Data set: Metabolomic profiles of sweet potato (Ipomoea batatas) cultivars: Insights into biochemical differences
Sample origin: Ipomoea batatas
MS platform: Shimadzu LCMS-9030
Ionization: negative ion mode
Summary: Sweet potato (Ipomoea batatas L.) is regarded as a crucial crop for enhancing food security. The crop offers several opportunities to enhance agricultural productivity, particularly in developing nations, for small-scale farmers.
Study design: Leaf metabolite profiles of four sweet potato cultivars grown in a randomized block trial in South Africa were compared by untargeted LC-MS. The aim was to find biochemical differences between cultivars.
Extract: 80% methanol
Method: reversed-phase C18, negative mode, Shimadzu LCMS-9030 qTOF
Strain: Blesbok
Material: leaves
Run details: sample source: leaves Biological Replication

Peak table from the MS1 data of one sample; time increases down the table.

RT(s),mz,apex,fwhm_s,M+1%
39,219.0146,1.5e3,11,-
39,267.0723,1.3e3,6,-
39,191.3996,1.2e3,3,-
39,237.0618,9.7e2,6,-
39,329.9274,2.4e3,7,-
39,142.9984,9.4e2,9,-
39,435.1264,9.6e2,5,-
39,245.0430,1.3e3,10,-
39,672.0450,1.2e3,5,-
39,666.9602,1.0e3,7,-
40,254.0154,1.6e3,7,-
40,129.0188,3.4e3,12,-
40,498.9157,1.3e3,6,-
40,226.9965,1.1e3,4,-
40,191.2399,1.1e3,3,-
40,101.0239,1.0e3,7,-
40,333.0615,3.3e3,5,17
40,191.3116,1.1e3,6,-
40,191.4377,9.7e2,3,-
40,203.0196,3.7e3,13,-
40,145.0139,1.5e3,9,-
40,764.8547,1.5e3,7,-
40,707.0180,9.8e2,7,-
40,304.9914,9.2e2,6,-
41,644.9889,1.5e3,7,-
41,415.0058,1.3e3,10,-
41,452.9629,1.1e3,6,-
41,682.9469,1.2e3,6,-
41,460.9586,2.9e3,8,-
41,496.9151,3.7e3,8,-
41,726.8985,2.0e3,7,-
41,291.9713,1.8e3,9,-
41,275.0216,1.2e3,4,-
41,400.9537,1.6e3,10,-
42,689.9464,1.3e3,7,-
42,356.9271,1.2e3,15,-
42,594.8848,2.5e3,7,-
42,652.9870,9.8e2,7,-
43,918.9262,1.7e3,6,50
43,956.8823,1.0e3,7,-
43,433.0031,2.4e3,8,-
43,710.9145,1.5e3,8,-
43,191.4417,1.2e3,2,-
43,191.2222,1.1e3,7,-
43,134.0469,1.0e3,5,-
43,862.8253,9.0e2,6,-
43,578.9021,1.7e3,9,-
43,191.1093,1.4e3,5,-
43,364.9002,1.4e3,10,-
43,940.8966,1.3e3,5,-
43,558.9288,1.2e3,7,-
43,629.0041,1.1e3,8,-
43,846.8412,9.8e2,3,-
43,326.9439,2.8e3,9,-
43,808.8854,1.4e3,6,-
43,542.9456,1.1e3,6,-
44,591.0467,9.5e2,8,-
44,684.9541,9.2e2,6,-
44,547.0388,1.9e3,9,-
44,824.8703,1.6e3,7,-
44,902.9418,1.2e3,6,-
44,597.0451,1.2e3,4,44
44,454.9736,9.4e2,9,-
44,703.8977,9.0e2,5,-
44,672.9575,3.2e3,7,38
44,540.9454,2.5e3,8,-
44,635.0023,2.2e3,4,37
44,690.9413,1.5e3,7,-
44,786.9143,1.4e3,6,-
44,444.9729,1.8e3,8,-
44,502.9879,1.8e3,5,46
45,480.9347,1.4e3,11,-
45,288.9876,9.2e2,12,-
45,473.9152,2.5e3,8,27
45,205.0352,1.8e3,14,-
45,371.8830,1.4e3,17,-
45,435.9587,3.6e3,11,34
46,417.0186,9.5e2,8,-
46,191.1273,1.4e3,8,-
46,318.9712,1.4e3,14,-
47,221.0302,1.0e3,4,-
47,318.0584,9.7e2,18,-
48,565.0492,1.9e3,16,-
48,459.1358,1.5e3,7,-
48,513.1159,1.3e3,9,-
48,117.0189,1.5e3,6,-
48,347.0139,1.3e3,3,-
48,586.0485,1.1e3,12,-
48,147.0295,2.1e3,8,-
48,191.1174,1.7e3,17,-
48,440.0812,1.4e3,10,-
49,302.9877,1.2e3,7,-
50,337.0447,1.2e3,8,-
50,505.1418,1.0e3,10,-
50,347.0195,1.1e3,1,-
50,333.9269,1.3e3,14,-
50,310.9683,1.1e3,9,-
51,484.0166,1.2e3,12,-
51,415.1461,1.1e3,11,-
52,421.0401,1.1e3,9,-
52,369.0831,3.7e3,8,21
52,289.9369,9.9e2,15,-
53,461.1518,3.6e3,17,-
53,133.0504,9.4e2,5,-
53,302.9948,1.1e3,9,-
53,347.0244,1.1e3,3,-
54,457.0680,9.1e2,6,-
54,405.0651,9.1e2,12,-
55,360.0717,1.0e3,4,-
55,309.1183,1.7e3,11,-
56,471.0763,1.2e3,10,-
56,355.1250,1.1e3,5,-
56,360.1026,1.0e3,8,-
57,501.1475,1.2e3,9,-
58,301.0930,1.1e3,10,-
58,159.0296,2.4e3,8,-
59,455.1013,9.7e2,20,-
63,395.0295,1.6e3,12,-
63,362.0736,9.9e2,6,-
63,137.0240,9.2e2,9,-
64,345.0833,1.8e3,10,-
64,311.0777,1.0e3,10,-
65,325.1142,1.5e3,11,-
65,429.0890,2.3e3,12,-
65,282.0105,2.1e3,10,-
65,335.0554,1.1e3,7,-
65,237.0437,9.8e2,10,-
65,232.0589,9.1e2,7,-
66,274.9994,9.6e2,6,-
66,300.0209,2.2e3,13,-
67,164.0717,2.1e3,7,-
67,273.0020,2.0e3,15,-
69,254.9911,9.4e2,7,-
69,315.0724,2.8e3,14,-
69,463.1100,1.4e3,9,-
73,417.1996,9.7e2,9,-
73,299.0773,3.3e3,10,-
74,503.1415,2.8e3,12,-
74,342.0915,9.6e2,8,-
75,401.1095,1.0e3,17,-
75,311.0774,1.0e3,8,-
75,431.1164,9.9e2,6,-
76,374.0733,1.3e3,5,-
76,421.0646,1.0e3,2,-
77,420.1451,2.4e3,15,26
77,302.0600,9.1e2,8,-
77,370.0863,1.0e3,18,-
78,438.0654,1.0e3,8,-
80,353.6353,1.1e3,2,-
80,567.0974,1.2e3,11,-
80,353.3651,1.2e3,3,-
81,391.0441,3.7e3,20,26
81,353.5108,1.8e3,1,43
81,539.1181,9.3e2,15,-
81,353.4057,1.5e3,1,-
81,353.6697,1.1e3,1,-
81,353.2192,3.8e3,7,-
81,353.2628,1.0e3,5,-
82,353.3324,1.1e3,3,-
82,353.7773,9.4e2,2,-
82,353.6774,1.1e3,2,-
82,353.4853,1.6e3,1,-
82,495.9952,2.5e3,19,-
83,465.0662,2.7e3,16,-
83,218.1033,2.6e3,9,-
83,353.5557,1.3e3,2,-
83,353.5096,9.9e2,3,-
83,433.0996,1.9e3,13,-
83,377.0776,1.3e3,18,-
83,353.6375,1.8e3,1,-
83,437.0412,1.8e3,20,-
83,353.3036,1.2e3,7,-
84,178.9950,2.6e3,1,-
84,353.6103,1.1e3,1,-
84,353.7995,1.0e3,1,-
85,496.9982,1.0e3,17,-
86,353.3882,1.3e3,3,-
86,353.6506,1.2e3,1,-
86,473.0404,2.5e3,18,-
86,746.1430,1.3e3,15,-
86,767.1212,9.6e2,16,-
86,315.1087,9.8e2,13,-
87,353.9572,1.2e3,3,-
87,438.0637,1.1e3,3,-
87,751.1477,2.0e3,16,-
87,353.7412,1.3e3,2,-
87,723.1792,1.2e3,10,-
87,178.9780,1.1e3,1,-
87,353.6636,1.0e3,3,-
87,421.0702,2.6e3,19,-
87,354.3256,1.3e3,8,-
87,367.0674,1.1e3,16,-
88,715.1704,1.0e3,9,-
88,354.2084,2.4e3,16,-
88,353.9510,1.5e3,1,-
88,353.5960,1.2e3,2,-
88,329.0878,1.1e3,15,-
88,351.0727,1.5e3,14,-
88,658.1576,1.4e3,8,-
88,354.1873,1.1e3,10,-
